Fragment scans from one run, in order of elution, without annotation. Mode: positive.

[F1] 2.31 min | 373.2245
strong (>30%): 373.2242
medium (5-30%): 59.0628 235.1467 338.2705 356.2640 356.3209
weak (<5%): 57.0714 121.0988 135.1193 148.1265 164.1447 220.1202 235.1595 289.9424 302.2945 315.1435 331.2304 333.1713 338.2944 338.3191 355.2178 356.3520

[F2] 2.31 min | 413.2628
strong (>30%): 313.2055 373.1822 373.2184
medium (5-30%): 59.0624 133.0643 220.1213 235.1470 264.2352 292.3060 295.2031 301.1429 331.2180 338.3081 353.1580 353.2405 353.2582 355.2186 356.3309 373.2534 373.2708 373.3297 396.2715

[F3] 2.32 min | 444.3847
strong (>30%): 413.2677 415.2114
medium (5-30%): 59.0626 135.0800 281.1358 313.2077 331.2179 373.2140 409.3183 413.3255 413.3588 432.2394 432.2883 432.3928
weak (<5%): 119.0845 397.2034 413.1938

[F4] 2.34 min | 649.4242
strong (>30%): 492.3453 649.4260
medium (5-30%): 433.2762 573.4240

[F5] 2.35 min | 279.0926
strong (>30%): 149.0226
medium (5-30%): 121.0285 205.0853

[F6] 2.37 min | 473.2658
strong (>30%): 342.3730
medium (5-30%): 59.0620 301.1422 374.3018 473.2605

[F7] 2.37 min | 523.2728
strong (>30%): 342.3728
medium (5-30%): 59.0627 301.1418 473.2657 523.2764
weak (<5%): 374.2950

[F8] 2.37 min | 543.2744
strong (>30%): 342.3738 473.2644 523.2725
medium (5-30%): 59.0623 301.1421 329.2049 330.2126 523.3275 543.2781
weak (<5%): 328.2106 473.3380

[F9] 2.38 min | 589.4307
strong (>30%): 59.0626 545.4033 589.4270

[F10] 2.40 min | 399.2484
strong (>30%): 149.0229
medium (5-30%): 59.0629 199.0767 279.0987 299.1577 337.2325 337.2632
weak (<5%): 337.1489

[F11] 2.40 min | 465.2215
strong (>30%): 149.0225 235.1489 331.1455
medium (5-30%): 59.0633 119.0863 197.0694 199.0672 220.1262 223.1468 237.1635 299.1139 299.1631 337.2076 337.2326 337.2686 382.2455 399.2038 399.2415 399.2899 399.3137 399.3296 399.3759

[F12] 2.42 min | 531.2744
strong (>30%): 119.0858 524.3716 531.2746
medium (5-30%): 133.0647 184.0732 506.3607
weak (<5%): 263.1273 397.2025

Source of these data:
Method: QTOF positive mode
Run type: pooled QC
Data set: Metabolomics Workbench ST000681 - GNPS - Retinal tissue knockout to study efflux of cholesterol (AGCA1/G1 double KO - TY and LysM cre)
